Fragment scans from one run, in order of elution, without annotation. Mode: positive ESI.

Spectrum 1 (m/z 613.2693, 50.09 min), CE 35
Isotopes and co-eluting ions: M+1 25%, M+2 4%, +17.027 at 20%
569.382  35, 572.030  999, 589.071  114, 589.771  468, 594.486  70, 595.543  42

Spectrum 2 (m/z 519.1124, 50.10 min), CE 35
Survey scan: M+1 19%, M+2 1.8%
271.094  999, 433.200  241, 475.128  31

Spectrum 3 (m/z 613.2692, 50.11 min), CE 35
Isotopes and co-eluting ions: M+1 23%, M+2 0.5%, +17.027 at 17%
572.003  999, 589.016  83, 589.782  384, 594.420  47, 595.456  70

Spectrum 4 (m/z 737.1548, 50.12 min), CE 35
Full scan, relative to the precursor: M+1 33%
271.084  600, 519.135  148, 561.256  46, 605.206  999, 651.170  44

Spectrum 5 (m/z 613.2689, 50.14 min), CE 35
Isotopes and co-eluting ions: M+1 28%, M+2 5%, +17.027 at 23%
524.284  37, 526.102  36, 527.205  34, 569.332  42, 572.035  999, 588.727  46, 589.738  438, 590.892  38, 594.246  52, 595.441  96

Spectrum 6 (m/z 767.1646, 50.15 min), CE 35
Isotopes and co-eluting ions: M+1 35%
258.131  103, 286.139  55, 301.110  999, 463.191  58, 505.220  36, 519.269  57, 549.146  605, 681.221  178, 723.243  39, 749.293  46

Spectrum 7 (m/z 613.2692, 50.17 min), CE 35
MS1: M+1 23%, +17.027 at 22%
436.411  57, 449.260  74, 525.287  78, 527.077  79, 567.445  53, 572.120  999, 585.411  56, 589.637  596, 594.386  200, 595.303  331

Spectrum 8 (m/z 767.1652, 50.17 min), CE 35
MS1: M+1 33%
258.145  85, 286.091  42, 301.136  999, 463.163  63, 505.265  37, 519.132  53, 549.260  636, 681.225  192, 723.243  35, 749.433  37

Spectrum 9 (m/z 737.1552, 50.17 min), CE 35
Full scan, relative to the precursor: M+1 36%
271.071  743, 519.145  193, 561.196  54, 605.154  999, 651.180  60

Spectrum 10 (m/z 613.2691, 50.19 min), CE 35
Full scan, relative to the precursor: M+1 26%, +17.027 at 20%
436.215  39, 526.282  88, 527.340  71, 541.492  38, 569.139  79, 572.000  999, 589.561  397, 590.531  44, 594.363  130, 595.369  163

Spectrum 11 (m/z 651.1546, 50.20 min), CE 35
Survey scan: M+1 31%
271.075  999, 433.178  54, 475.221  63, 519.228  588, 565.156  53

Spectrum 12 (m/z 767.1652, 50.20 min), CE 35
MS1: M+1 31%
258.105  80, 286.154  34, 301.186  999, 463.175  57, 505.219  45, 519.244  67, 549.251  603, 635.156  42, 681.195  186, 749.355  45

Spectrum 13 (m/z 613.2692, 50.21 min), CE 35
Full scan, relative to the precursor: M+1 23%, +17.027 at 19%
351.086  115, 489.143  96, 525.842  167, 527.059  235, 569.335  115, 572.096  999, 577.359  115, 589.602  610, 594.437  268, 595.301  291

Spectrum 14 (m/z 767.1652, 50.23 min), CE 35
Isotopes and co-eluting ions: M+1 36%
258.136  82, 286.099  33, 301.100  999, 463.221  52, 505.143  30, 519.304  81, 549.180  597, 635.235  57, 681.295  135, 749.292  47

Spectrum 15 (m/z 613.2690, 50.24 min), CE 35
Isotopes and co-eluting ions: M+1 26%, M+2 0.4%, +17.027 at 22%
437.134  145, 459.348  157, 526.256  137, 527.232  205, 547.247  116, 569.429  133, 572.062  999, 589.691  430, 594.434  310, 595.487  415

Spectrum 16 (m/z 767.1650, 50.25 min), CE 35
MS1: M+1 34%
229.099  31, 258.170  91, 286.172  37, 301.111  999, 463.175  41, 519.276  63, 549.231  559, 635.170  79, 681.138  141

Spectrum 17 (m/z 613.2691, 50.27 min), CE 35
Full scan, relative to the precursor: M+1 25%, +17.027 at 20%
351.077  141, 437.085  139, 526.158  190, 527.133  322, 569.199  207, 572.009  999, 589.278  185, 589.932  398, 594.369  377, 595.290  793

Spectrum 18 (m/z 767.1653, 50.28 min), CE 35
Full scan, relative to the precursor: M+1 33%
258.152  90, 286.045  48, 301.112  999, 463.221  41, 519.303  62, 549.134  584, 635.116  82, 681.215  143, 749.184  47

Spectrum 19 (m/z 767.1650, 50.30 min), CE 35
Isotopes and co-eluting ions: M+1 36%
258.097  94, 286.142  34, 301.125  999, 463.145  37, 519.298  70, 549.221  535, 635.141  88, 681.136  102

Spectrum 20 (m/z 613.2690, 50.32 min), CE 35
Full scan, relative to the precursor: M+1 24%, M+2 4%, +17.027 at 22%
437.081  233, 527.228  361, 551.705  182, 567.249  284, 569.396  194, 572.044  999, 581.369  158, 589.983  539, 594.363  404, 595.326  862

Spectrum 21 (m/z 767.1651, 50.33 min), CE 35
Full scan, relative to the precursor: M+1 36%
258.086  93, 286.092  45, 301.122  999, 463.213  35, 519.218  68, 549.121  517, 635.169  119, 681.205  104

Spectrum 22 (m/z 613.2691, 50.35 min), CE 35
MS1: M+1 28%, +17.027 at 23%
351.074  107, 365.262  109, 437.195  156, 527.226  366, 567.018  195, 568.799  117, 572.087  999, 589.628  540, 594.398  580, 595.399  650

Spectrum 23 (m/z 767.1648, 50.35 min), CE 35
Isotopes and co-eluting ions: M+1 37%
258.062  89, 286.127  39, 301.119  999, 463.174  42, 519.136  71, 549.230  537, 635.162  149, 681.229  107

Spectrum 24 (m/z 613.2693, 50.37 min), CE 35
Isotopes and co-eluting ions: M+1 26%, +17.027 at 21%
437.363  162, 449.296  164, 459.284  123, 527.185  127, 567.337  124, 569.035  128, 572.119  792, 589.661  641, 594.393  310, 595.403  999

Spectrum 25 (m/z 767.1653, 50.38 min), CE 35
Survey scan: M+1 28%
258.134  83, 286.171  50, 301.094  999, 463.188  46, 519.221  55, 549.173  501, 635.216  180, 681.214  79

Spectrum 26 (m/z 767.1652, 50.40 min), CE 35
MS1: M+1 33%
229.104  30, 258.153  89, 286.157  39, 301.100  999, 463.120  48, 519.371  35, 549.148  452, 635.253  260, 681.317  72

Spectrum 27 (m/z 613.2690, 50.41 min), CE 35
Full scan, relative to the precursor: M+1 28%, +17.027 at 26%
281.099  244, 285.193  274, 459.266  350, 479.094  266, 527.463  203, 571.940  964, 585.324  201, 589.795  900, 594.698  480, 595.353  999

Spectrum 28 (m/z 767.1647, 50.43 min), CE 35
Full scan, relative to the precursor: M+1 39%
229.038  32, 258.109  104, 286.040  30, 301.097  999, 463.235  41, 519.245  57, 549.236  486, 635.191  304, 681.177  111

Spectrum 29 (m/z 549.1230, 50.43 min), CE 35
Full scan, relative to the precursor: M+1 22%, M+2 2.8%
301.124  999, 463.201  247, 505.279  46

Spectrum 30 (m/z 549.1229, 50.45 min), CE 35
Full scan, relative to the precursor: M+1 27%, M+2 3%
301.123  999, 463.183  256, 505.105  50, 531.303  30

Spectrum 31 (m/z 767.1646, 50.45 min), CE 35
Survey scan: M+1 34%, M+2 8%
258.143  98, 286.083  44, 301.110  999, 463.202  33, 519.277  46, 549.234  436, 635.208  386, 681.214  100

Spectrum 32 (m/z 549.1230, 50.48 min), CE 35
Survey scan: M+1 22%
301.133  999, 463.182  257, 505.145  48, 531.148  37

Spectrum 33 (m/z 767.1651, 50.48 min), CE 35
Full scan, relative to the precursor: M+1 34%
229.114  30, 258.166  82, 286.160  45, 301.090  999, 519.237  35, 549.241  375, 635.150  509, 681.121  89

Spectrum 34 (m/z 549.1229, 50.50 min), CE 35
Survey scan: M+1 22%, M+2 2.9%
301.130  999, 463.197  251, 505.141  48

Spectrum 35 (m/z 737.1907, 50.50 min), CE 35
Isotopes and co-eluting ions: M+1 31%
271.061  921, 433.099  76, 475.164  39, 489.268  48, 519.158  999, 605.131  73, 651.224  60

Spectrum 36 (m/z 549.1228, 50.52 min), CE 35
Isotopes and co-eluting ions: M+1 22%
301.125  999, 463.107  255, 505.210  47

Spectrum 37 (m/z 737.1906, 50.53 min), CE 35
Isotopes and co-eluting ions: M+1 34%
271.085  902, 433.113  80, 475.199  32, 489.269  49, 519.194  999, 605.225  42, 651.229  61

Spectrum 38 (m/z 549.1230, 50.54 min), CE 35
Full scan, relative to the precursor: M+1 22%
301.113  999, 463.218  259, 505.207  58, 531.156  32

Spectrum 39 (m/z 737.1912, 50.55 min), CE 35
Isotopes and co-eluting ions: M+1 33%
271.064  918, 433.190  83, 475.213  45, 489.244  38, 519.152  999, 605.131  45, 651.228  56

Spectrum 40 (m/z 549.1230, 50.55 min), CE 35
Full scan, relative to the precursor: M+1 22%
301.148  999, 302.089  346, 463.133  241, 464.246  123, 505.177  55

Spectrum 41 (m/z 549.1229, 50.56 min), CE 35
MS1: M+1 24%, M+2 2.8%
301.104  999, 463.213  255, 505.198  48

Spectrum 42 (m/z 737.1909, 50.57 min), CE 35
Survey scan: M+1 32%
271.083  847, 433.078  78, 475.158  47, 489.232  41, 519.152  999, 605.247  37, 651.188  48

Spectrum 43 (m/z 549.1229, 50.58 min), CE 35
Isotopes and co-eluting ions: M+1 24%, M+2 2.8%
301.131  999, 302.214  270, 463.104  246, 464.114  104, 505.173  51

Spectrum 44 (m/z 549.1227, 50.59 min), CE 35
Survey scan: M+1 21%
301.112  999, 463.119  234, 505.132  46

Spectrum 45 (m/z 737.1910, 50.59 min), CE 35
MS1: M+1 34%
271.068  910, 433.118  70, 475.255  38, 489.200  52, 519.155  999, 651.205  51

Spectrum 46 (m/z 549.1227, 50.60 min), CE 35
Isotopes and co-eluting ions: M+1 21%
301.107  999, 302.155  252, 463.143  267, 464.133  93, 505.170  58

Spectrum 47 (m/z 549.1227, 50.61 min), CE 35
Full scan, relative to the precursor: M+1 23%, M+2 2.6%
301.117  999, 463.153  254, 505.153  53, 531.121  43

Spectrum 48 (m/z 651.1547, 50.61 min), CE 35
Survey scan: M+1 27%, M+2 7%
271.069  999, 433.078  55, 475.200  33, 519.167  631, 565.130  55

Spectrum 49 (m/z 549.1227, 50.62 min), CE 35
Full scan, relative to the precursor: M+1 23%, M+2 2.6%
301.132  999, 302.134  384, 463.133  233, 464.194  136, 505.201  53

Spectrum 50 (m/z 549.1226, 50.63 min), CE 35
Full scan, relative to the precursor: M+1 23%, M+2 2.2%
301.136  999, 463.197  279, 505.113  54

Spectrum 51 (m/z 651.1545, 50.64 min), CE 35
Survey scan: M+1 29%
271.077  999, 433.172  53, 475.234  36, 519.156  640, 565.232  61

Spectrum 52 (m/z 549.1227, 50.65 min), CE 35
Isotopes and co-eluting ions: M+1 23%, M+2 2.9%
301.156  999, 463.218  266, 505.246  53, 531.236  32

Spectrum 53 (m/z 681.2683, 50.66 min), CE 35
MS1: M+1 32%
286.040  91, 301.089  999, 463.185  45, 505.289  42, 549.148  490, 595.218  50, 662.327  128, 663.262  96

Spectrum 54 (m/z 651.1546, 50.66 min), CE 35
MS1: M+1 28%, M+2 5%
271.083  999, 433.187  51, 475.178  40, 519.188  555, 565.260  43

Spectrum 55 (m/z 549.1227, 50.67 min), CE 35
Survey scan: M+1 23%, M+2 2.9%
301.142  999, 302.148  410, 463.135  241, 464.195  141, 505.107  52, 506.225  33

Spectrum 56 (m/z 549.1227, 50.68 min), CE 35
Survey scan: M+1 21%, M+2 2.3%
301.112  999, 463.190  239, 505.157  41, 531.144  30

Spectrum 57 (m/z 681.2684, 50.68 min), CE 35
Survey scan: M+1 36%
286.174  101, 301.097  999, 433.207  41, 463.158  70, 505.271  31, 549.255  525, 595.114  57, 649.318  37, 662.349  71, 663.288  115

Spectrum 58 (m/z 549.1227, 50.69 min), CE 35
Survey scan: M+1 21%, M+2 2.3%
301.158  999, 302.225  260, 463.137  254, 464.132  96, 505.145  52, 531.089  30

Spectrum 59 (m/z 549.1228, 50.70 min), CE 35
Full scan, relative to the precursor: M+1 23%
301.118  999, 463.181  264, 505.148  47

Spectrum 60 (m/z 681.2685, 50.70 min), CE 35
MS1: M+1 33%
286.073  122, 301.093  999, 463.162  55, 505.260  35, 549.272  559, 595.312  61, 631.430  31, 662.279  59, 663.351  199

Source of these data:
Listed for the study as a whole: Petroselinum crispum, blank sample
Acquired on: LTQ-FT (Thermo Fisher Scientific)
Sample: organism: Petroselinum crispum; treatment: cultivation shelf grown, 15N labeled; cultivar: Paramount
Data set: LC-MS analysis of parsley
